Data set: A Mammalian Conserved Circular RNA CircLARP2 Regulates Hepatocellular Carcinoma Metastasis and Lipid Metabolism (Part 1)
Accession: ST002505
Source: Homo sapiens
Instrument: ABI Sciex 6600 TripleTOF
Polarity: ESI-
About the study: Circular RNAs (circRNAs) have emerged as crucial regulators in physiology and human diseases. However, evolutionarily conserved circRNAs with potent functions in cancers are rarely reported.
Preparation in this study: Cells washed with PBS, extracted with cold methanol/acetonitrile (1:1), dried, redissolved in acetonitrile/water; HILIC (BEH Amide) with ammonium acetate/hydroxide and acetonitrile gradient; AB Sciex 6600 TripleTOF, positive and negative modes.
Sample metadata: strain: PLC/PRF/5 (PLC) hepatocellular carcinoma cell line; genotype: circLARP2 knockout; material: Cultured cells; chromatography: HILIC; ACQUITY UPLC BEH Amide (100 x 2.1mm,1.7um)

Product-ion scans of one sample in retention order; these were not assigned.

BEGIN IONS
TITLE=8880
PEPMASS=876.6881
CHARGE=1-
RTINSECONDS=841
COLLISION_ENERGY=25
168.043 17
208.975 12
269.249 18
301.903 17
303.234 100
393.375 32
563.065 11
799.672 66
826.693 20
836.920 12
END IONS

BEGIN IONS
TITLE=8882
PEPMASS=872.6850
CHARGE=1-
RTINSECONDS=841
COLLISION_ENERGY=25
78.958 26
112.985 54
152.995 52
279.233 28
281.250 59
367.359 100
503.352 63
785.609 65
812.665 43
826.687 32
END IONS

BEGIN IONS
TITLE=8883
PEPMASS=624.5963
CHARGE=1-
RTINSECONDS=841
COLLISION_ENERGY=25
90.862 100
165.152 79
255.772 97
301.951 93
363.312 82
END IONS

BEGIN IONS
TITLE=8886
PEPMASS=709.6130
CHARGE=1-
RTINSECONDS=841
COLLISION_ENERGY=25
87.113 83
203.209 86
275.260 80
340.148 100
354.394 91
363.290 83
371.667 81
END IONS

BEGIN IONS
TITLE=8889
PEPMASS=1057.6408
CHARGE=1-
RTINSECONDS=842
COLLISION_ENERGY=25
135.118 2
146.960 13
174.956 100
242.944 13
255.234 7
281.248 12
283.245 3
327.235 7
479.461 2
594.663 3
END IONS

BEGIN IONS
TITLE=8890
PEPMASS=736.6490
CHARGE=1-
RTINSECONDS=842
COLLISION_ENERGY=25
89.024 100
215.960 3
639.177 2
END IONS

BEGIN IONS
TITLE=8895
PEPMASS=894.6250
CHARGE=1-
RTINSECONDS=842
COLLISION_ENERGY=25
152.995 4
183.108 3
281.250 100
365.344 30
367.358 3
408.019 3
435.291 3
562.393 4
826.636 32
894.628 11
END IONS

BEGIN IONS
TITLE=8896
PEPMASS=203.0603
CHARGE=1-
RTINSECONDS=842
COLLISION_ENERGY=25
114.938 8
115.920 2
118.966 11
157.087 2
158.998 4
160.892 4
161.013 100
175.066 2
201.043 2
203.060 28
END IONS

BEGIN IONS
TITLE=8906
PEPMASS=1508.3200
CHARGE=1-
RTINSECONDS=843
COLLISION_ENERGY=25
78.958 16
81.344 10
102.635 10
168.043 15
259.256 10
301.903 18
354.642 10
637.175 11
799.678 94
800.675 100
END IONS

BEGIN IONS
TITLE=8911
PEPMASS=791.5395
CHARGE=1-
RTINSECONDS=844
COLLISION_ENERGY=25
87.924 27
103.920 55
159.934 21
185.950 34
255.236 24
281.250 28
507.307 32
731.574 23
745.533 60
791.537 100
END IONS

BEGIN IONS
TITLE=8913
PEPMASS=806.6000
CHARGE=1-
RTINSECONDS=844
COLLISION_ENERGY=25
100.933 12
115.920 100
158.975 79
255.233 9
281.250 7
282.252 4
301.902 9
303.233 8
662.477 4
746.567 9
END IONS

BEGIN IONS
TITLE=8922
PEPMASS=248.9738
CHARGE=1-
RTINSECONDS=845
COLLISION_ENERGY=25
112.985 47
180.973 1
248.974 100
END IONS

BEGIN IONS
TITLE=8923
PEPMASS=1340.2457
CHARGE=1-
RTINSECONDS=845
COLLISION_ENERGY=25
96.349 5
153.668 3
180.700 4
224.430 4
276.495 3
357.575 3
390.377 12
439.866 4
646.617 100
END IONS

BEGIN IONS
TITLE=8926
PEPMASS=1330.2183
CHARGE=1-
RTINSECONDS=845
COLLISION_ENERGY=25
184.165 48
198.219 39
301.902 100
371.735 44
456.204 50
507.619 45
678.292 48
842.619 49
934.742 48
END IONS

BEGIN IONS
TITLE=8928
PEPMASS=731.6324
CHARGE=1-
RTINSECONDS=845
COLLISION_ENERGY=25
82.953 35
84.008 100
182.931 15
281.252 24
282.256 19
646.624 23
691.563 17
END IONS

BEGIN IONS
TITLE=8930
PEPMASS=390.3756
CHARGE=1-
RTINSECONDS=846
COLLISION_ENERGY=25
152.011 1
156.122 2
188.177 2
196.831 2
339.695 2
342.909 2
375.261 1
390.376 100
END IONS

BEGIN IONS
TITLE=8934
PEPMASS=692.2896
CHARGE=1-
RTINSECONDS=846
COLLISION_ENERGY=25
237.223 5
263.239 9
301.944 3
347.333 4
364.360 6
390.376 22
406.370 4
614.585 3
616.609 6
646.617 100
END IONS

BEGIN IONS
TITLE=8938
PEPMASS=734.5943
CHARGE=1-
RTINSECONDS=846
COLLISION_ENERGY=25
85.066 3
87.008 22
112.985 100
301.944 6
419.467 4
489.830 4
END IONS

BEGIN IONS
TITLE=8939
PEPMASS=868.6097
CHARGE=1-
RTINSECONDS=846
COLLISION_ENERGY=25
113.871 4
253.218 9
281.250 100
283.265 10
305.249 16
337.313 39
339.328 30
367.357 4
536.376 5
800.623 51
END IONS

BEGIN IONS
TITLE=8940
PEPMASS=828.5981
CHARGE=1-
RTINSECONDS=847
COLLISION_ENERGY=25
112.985 35
168.043 16
253.218 52
255.234 16
281.250 100
282.253 64
283.256 28
365.341 28
366.348 23
367.357 25
END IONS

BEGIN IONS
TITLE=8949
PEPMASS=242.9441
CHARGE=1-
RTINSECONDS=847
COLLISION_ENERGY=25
146.961 25
174.956 100
END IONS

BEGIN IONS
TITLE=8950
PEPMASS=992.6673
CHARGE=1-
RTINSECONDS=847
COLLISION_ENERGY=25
112.985 100
180.973 12
832.655 5
END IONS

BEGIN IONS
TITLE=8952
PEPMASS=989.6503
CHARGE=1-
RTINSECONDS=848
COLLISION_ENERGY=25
128.959 7
146.961 34
174.956 100
217.796 9
324.351 7
348.679 7
456.947 7
461.225 8
END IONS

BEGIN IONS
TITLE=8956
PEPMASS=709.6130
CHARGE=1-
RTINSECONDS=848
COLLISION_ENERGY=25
87.008 100
107.055 65
401.742 71
608.188 76
END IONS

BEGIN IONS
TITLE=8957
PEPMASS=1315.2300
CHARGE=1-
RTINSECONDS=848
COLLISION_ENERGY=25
136.854 27
218.802 33
301.953 63
401.040 34
620.599 38
621.599 73
646.625 100
647.623 72
988.586 32
1196.672 36
END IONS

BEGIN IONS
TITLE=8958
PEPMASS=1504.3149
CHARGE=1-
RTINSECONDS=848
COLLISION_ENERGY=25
89.023 32
101.024 31
119.034 30
132.019 18
192.103 18
483.295 20
648.631 55
810.685 100
932.013 18
1196.001 19
END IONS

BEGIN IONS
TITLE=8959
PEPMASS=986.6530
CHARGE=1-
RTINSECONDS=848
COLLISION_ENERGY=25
89.024 27
101.024 19
113.024 15
146.961 36
161.045 8
174.956 100
179.056 12
303.234 19
662.653 10
850.637 10
END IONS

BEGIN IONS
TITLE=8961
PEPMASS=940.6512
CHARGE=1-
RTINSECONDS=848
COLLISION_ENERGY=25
112.985 22
118.966 42
128.959 90
202.989 48
279.235 46
281.249 39
307.265 39
393.375 22
880.680 40
894.642 100
END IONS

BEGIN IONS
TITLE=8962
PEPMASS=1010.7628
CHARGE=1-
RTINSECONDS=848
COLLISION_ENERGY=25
100.080 13
112.985 84
283.244 45
301.953 29
315.192 14
327.234 100
419.367 17
700.530 20
896.649 18
1010.762 88
END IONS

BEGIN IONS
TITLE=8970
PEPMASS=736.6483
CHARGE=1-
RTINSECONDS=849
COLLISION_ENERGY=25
87.008 2
89.024 100
112.985 15
399.851 3
632.612 3
690.571 5
END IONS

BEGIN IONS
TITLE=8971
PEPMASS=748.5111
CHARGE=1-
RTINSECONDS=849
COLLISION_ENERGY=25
112.985 4
126.904 100
329.250 5
419.406 4
688.555 5
END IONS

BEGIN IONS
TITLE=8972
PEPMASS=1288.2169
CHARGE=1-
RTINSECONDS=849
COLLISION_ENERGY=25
145.108 25
154.974 26
216.925 31
301.947 56
416.941 27
620.602 100
644.859 30
1041.902 42
1136.922 37
END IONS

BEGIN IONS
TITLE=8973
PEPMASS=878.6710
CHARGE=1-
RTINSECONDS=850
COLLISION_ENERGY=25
89.024 24
101.024 18
113.024 10
119.034 18
141.004 11
367.361 8
648.634 37
730.609 9
810.682 27
832.657 100
END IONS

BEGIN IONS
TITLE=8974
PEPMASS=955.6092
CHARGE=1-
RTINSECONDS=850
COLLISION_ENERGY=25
103.920 20
112.985 54
171.946 18
185.962 22
203.973 17
234.110 18
492.463 17
863.606 41
909.613 100
955.600 29
END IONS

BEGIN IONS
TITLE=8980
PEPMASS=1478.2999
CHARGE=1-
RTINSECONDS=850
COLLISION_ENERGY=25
89.023 42
101.024 18
101.050 12
119.034 20
261.962 12
280.343 13
301.949 22
648.635 48
810.688 100
1383.021 18
END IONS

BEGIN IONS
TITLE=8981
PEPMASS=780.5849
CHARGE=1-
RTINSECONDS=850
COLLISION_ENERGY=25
100.933 20
101.975 4
102.941 5
106.956 5
115.920 100
158.975 77
276.347 4
583.313 5
END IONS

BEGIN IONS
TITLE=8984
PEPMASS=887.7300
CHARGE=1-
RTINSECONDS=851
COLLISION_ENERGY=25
75.008 16
78.958 7
168.042 23
284.038 3
827.704 100
857.234 4
END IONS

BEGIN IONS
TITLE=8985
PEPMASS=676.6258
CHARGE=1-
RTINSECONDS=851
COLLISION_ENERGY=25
219.986 51
296.247 59
527.734 64
676.635 100
END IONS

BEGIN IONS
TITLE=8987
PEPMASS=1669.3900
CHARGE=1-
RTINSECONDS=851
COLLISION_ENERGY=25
89.024 54
101.024 35
113.024 20
119.034 25
161.045 7
179.056 13
648.633 58
649.636 43
810.686 100
811.690 96
END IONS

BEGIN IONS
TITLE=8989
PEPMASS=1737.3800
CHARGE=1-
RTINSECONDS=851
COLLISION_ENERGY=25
112.985 100
301.897 3
811.691 3
END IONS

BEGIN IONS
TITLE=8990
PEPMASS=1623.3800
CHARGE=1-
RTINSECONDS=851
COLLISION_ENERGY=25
89.024 80
101.024 60
113.024 36
119.034 51
179.056 19
367.361 14
648.633 88
649.636 76
810.687 100
811.691 96
END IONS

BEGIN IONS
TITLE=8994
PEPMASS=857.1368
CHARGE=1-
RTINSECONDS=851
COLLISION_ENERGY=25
89.024 89
101.024 62
113.024 35
119.034 56
143.034 11
179.056 20
648.633 100
649.636 48
810.687 66
811.690 54
END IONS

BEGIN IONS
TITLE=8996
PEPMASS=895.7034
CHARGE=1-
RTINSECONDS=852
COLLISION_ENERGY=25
82.953 56
84.008 100
89.024 45
101.024 32
118.966 86
119.035 31
142.966 47
202.988 81
648.635 58
810.687 70
END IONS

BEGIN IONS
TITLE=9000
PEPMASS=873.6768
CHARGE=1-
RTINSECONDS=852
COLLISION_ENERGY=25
78.958 6
168.043 20
365.345 3
366.346 2
813.689 100
END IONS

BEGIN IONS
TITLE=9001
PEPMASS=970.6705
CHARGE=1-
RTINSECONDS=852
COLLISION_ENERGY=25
89.023 4
100.933 9
115.920 100
158.975 74
189.985 5
294.758 4
623.369 4
832.650 7
END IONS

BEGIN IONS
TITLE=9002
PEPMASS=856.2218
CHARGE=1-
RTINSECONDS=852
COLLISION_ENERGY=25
89.024 63
101.024 39
113.024 27
119.034 40
143.034 9
161.046 10
179.056 16
392.392 8
648.632 99
810.687 100
END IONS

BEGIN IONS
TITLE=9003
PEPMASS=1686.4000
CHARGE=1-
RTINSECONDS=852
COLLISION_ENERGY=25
93.848 6
168.043 8
383.868 7
419.683 8
813.690 100
814.694 90
1095.675 8
1232.849 7
1396.683 7
END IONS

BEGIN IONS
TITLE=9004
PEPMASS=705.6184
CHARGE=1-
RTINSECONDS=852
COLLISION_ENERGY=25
82.953 46
84.008 100
301.946 26
412.220 17
460.351 17
620.609 24
648.727 25
END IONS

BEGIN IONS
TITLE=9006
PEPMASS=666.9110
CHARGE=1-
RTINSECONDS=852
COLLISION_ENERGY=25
237.223 6
263.239 6
338.344 7
339.328 5
364.360 19
380.356 3
392.392 9
590.592 6
620.601 100
621.602 20
END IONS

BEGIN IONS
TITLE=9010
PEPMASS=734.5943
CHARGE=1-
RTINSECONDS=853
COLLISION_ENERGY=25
87.008 3
112.985 100
END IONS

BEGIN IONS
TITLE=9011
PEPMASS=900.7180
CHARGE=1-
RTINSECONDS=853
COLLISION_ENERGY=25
89.024 100
648.630 3
840.689 5
END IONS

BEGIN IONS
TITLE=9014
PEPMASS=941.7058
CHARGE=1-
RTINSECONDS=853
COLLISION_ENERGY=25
112.985 100
118.966 9
128.959 18
129.055 7
129.976 10
142.966 4
202.988 8
263.011 3
813.686 10
895.631 14
END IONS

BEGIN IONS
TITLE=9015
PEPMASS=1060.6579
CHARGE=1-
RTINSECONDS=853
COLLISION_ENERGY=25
112.985 100
174.956 23
180.973 11
286.213 9
531.881 8
832.652 17
968.584 10
END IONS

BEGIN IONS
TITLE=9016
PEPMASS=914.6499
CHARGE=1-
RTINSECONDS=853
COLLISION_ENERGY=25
102.956 100
103.039 18
236.106 11
253.217 10
279.233 37
281.249 56
301.949 9
365.344 20
367.359 14
854.674 38
END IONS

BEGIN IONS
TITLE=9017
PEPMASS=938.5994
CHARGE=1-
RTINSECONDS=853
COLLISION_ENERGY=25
90.013 4
126.905 100
127.039 4
301.903 6
END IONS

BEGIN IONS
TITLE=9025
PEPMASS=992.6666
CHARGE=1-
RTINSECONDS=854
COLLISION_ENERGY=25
112.985 100
174.956 8
180.973 10
832.652 4
END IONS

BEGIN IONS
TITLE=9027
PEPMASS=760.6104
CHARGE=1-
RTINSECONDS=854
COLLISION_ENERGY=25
112.985 100
255.235 2
301.953 3
END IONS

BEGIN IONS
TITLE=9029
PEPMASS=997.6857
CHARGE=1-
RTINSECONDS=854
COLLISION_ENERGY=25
112.985 100
125.062 4
180.973 10
510.532 4
801.685 9
860.234 5
END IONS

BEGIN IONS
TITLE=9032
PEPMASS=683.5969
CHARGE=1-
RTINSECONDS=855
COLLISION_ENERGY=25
195.098 54
220.277 48
296.300 50
383.355 72
384.358 100
411.724 51
439.399 82
END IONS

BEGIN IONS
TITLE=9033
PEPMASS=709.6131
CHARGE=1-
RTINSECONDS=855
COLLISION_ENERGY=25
79.179 85
91.266 100
100.709 76
107.008 70
170.066 75
178.513 79
214.675 77
220.169 71
352.547 81
386.595 87
END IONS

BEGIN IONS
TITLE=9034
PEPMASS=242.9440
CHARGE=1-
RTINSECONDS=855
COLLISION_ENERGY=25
146.961 26
174.956 100
END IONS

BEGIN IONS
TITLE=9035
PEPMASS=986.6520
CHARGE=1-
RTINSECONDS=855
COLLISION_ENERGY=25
89.024 100
101.024 86
113.024 55
119.034 37
143.035 24
146.961 34
161.045 33
174.956 85
179.056 47
662.647 40
END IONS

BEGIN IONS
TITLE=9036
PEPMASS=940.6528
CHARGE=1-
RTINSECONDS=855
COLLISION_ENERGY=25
112.985 100
118.966 31
126.905 28
128.959 91
202.987 33
236.106 32
293.176 28
305.250 60
880.682 31
894.640 60
END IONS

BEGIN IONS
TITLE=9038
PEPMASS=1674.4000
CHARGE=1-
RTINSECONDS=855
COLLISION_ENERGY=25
78.958 9
96.533 5
112.131 6
168.043 13
301.899 7
375.575 6
417.584 6
780.760 7
801.689 100
802.692 88
END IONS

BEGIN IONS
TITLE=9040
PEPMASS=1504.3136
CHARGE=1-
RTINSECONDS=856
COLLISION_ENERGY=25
125.960 43
168.240 40
648.632 61
810.683 100
1139.104 50
END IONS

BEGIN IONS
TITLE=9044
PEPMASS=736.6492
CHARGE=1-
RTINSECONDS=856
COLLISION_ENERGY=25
89.024 100
112.985 2
END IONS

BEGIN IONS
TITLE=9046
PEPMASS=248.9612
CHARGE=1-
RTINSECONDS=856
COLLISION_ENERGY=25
112.985 100
180.910 5
END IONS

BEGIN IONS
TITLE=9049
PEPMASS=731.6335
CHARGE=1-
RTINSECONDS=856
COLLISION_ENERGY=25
82.953 24
84.008 100
282.256 24
684.942 16
END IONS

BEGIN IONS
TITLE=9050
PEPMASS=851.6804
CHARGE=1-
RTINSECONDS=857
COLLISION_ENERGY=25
78.958 12
168.042 21
303.234 61
304.237 45
367.359 20
368.363 22
474.570 6
523.002 8
799.674 9
801.686 100
END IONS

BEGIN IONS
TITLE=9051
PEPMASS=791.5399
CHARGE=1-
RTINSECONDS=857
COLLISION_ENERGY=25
103.919 66
159.934 26
185.950 26
245.894 24
256.237 37
281.249 24
509.314 26
731.581 37
745.535 71
791.545 100
END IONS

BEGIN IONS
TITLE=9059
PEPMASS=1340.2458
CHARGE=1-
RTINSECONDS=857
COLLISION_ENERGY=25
131.106 25
228.897 24
280.011 23
328.152 23
381.912 26
518.665 25
646.619 100
685.786 22
1107.815 25
END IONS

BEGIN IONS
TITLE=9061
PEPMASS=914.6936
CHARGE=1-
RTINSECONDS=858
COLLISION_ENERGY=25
96.959 32
102.956 78
112.985 45
168.043 14
253.218 16
279.234 50
281.250 100
365.344 43
455.556 14
854.675 57
END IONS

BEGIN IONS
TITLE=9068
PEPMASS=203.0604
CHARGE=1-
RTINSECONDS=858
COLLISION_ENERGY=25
113.060 2
114.938 8
118.966 8
156.999 5
158.998 4
160.893 3
161.013 100
175.065 2
201.044 2
203.061 26
END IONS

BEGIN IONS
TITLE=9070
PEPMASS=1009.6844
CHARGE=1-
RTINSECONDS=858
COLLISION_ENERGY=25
112.985 100
180.973 10
216.840 3
253.219 15
281.250 24
286.857 3
813.686 10
END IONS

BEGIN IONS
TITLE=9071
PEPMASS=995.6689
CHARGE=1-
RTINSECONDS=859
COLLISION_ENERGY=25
96.868 5
112.985 100
180.973 10
407.209 4
414.829 4
799.667 8
END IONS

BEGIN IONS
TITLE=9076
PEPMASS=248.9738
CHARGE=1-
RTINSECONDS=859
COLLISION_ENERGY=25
112.985 84
180.910 3
180.973 2
248.974 100
END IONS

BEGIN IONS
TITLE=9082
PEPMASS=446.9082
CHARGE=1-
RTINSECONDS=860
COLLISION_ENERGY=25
160.837 4
172.112 4
174.956 100
242.944 46
311.767 4
END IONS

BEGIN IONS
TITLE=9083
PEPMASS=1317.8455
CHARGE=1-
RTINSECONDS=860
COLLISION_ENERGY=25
89.024 65
112.985 59
293.949 54
765.403 60
896.526 62
1202.094 82
1203.844 100
END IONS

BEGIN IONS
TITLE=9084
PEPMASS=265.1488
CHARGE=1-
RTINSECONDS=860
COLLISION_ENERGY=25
96.959 8
112.985 40
121.030 3
124.854 3
128.883 3
265.149 100
END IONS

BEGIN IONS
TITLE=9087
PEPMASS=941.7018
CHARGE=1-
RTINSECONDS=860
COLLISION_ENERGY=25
112.985 100
215.029 2
305.250 2
813.690 10
881.687 2
END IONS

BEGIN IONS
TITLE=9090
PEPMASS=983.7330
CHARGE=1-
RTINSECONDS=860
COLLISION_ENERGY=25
102.956 14
112.985 22
202.079 12
253.217 91
255.234 34
281.250 100
286.927 12
301.947 29
983.735 44
END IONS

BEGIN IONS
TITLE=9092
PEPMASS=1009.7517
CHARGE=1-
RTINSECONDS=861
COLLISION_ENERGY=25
112.985 100
180.973 9
253.218 6
279.233 3
281.250 19
301.955 3
813.690 5
1009.756 5
END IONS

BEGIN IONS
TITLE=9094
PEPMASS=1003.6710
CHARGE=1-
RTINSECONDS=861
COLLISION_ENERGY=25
146.961 23
149.952 4
174.956 100
289.938 5
301.906 10
574.238 5
END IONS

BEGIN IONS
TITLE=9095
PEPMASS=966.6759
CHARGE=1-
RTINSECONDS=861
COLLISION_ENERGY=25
76.055 10
101.034 10
112.985 100
126.128 10
165.092 10
281.248 10
305.249 17
393.376 16
682.444 9
END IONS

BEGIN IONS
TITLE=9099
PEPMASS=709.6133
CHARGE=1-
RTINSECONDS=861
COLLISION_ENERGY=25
80.673 83
127.762 100
192.643 92
205.878 79
329.181 93
586.271 91
END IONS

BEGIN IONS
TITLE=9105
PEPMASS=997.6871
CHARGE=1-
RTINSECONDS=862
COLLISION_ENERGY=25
102.956 5
112.985 100
180.973 11
285.104 4
749.275 4
801.679 9
834.589 4
END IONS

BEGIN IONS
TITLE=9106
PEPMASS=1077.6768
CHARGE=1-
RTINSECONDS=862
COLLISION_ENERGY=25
88.946 2
104.899 3
112.985 100
180.973 12
217.798 3
248.960 7
281.249 7
447.887 2
679.292 3
END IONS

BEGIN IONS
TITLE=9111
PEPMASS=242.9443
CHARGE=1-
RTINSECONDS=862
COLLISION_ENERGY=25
146.961 25
174.956 100
END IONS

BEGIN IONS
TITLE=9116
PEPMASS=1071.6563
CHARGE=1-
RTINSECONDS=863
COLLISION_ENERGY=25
108.856 5
146.960 7
174.956 100
226.226 5
242.945 16
301.952 7
792.323 5
END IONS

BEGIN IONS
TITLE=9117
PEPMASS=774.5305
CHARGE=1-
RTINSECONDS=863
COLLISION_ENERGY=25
112.985 33
126.905 100
168.042 10
200.150 9
217.794 11
327.236 15
332.987 9
366.035 9
535.734 9
551.433 12
END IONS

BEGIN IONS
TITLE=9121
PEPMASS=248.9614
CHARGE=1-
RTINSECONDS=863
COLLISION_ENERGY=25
112.985 100
180.910 4
180.973 3
END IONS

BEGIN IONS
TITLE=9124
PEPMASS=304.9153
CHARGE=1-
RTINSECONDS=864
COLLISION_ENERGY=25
146.961 15
174.956 100
301.905 2
304.916 4
END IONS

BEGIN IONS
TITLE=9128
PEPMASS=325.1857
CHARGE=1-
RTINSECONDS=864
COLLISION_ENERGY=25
104.953 3
146.961 5
174.956 4
189.007 23
217.800 4
226.271 3
325.185 100
END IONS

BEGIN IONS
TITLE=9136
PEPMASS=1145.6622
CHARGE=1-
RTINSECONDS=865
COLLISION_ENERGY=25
77.952 8
112.985 100
180.973 20
228.805 9
248.962 29
314.659 7
604.421 8
793.901 8
1004.524 8
END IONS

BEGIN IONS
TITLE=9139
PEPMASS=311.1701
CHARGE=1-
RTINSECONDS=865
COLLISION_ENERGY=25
146.961 8
174.956 100
242.944 4
311.169 18
END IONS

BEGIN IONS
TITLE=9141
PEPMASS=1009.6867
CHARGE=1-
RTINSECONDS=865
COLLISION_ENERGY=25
112.985 100
180.973 13
206.969 2
253.217 5
255.235 4
279.234 9
281.250 22
301.905 4
515.079 2
813.685 11
END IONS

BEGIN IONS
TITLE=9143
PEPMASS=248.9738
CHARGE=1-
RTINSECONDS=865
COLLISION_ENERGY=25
112.985 100
180.910 4
180.973 3
248.974 91
END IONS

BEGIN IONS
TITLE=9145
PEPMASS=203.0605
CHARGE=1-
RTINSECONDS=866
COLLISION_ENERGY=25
114.938 10
118.966 9
156.999 5
158.998 4
160.892 3
161.013 100
201.046 4
203.060 25
END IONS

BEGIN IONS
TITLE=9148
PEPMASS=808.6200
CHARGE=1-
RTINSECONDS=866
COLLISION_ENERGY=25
100.933 5
115.920 32
158.975 34
305.250 100
407.686 4
474.407 5
503.032 4
520.383 10
565.759 5
621.658 4
END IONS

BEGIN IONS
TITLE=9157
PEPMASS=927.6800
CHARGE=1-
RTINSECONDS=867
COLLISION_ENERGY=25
112.985 100
117.991 3
301.948 5
382.200 3
392.364 4
426.267 3
438.763 3
626.510 3
799.675 8
809.375 3
END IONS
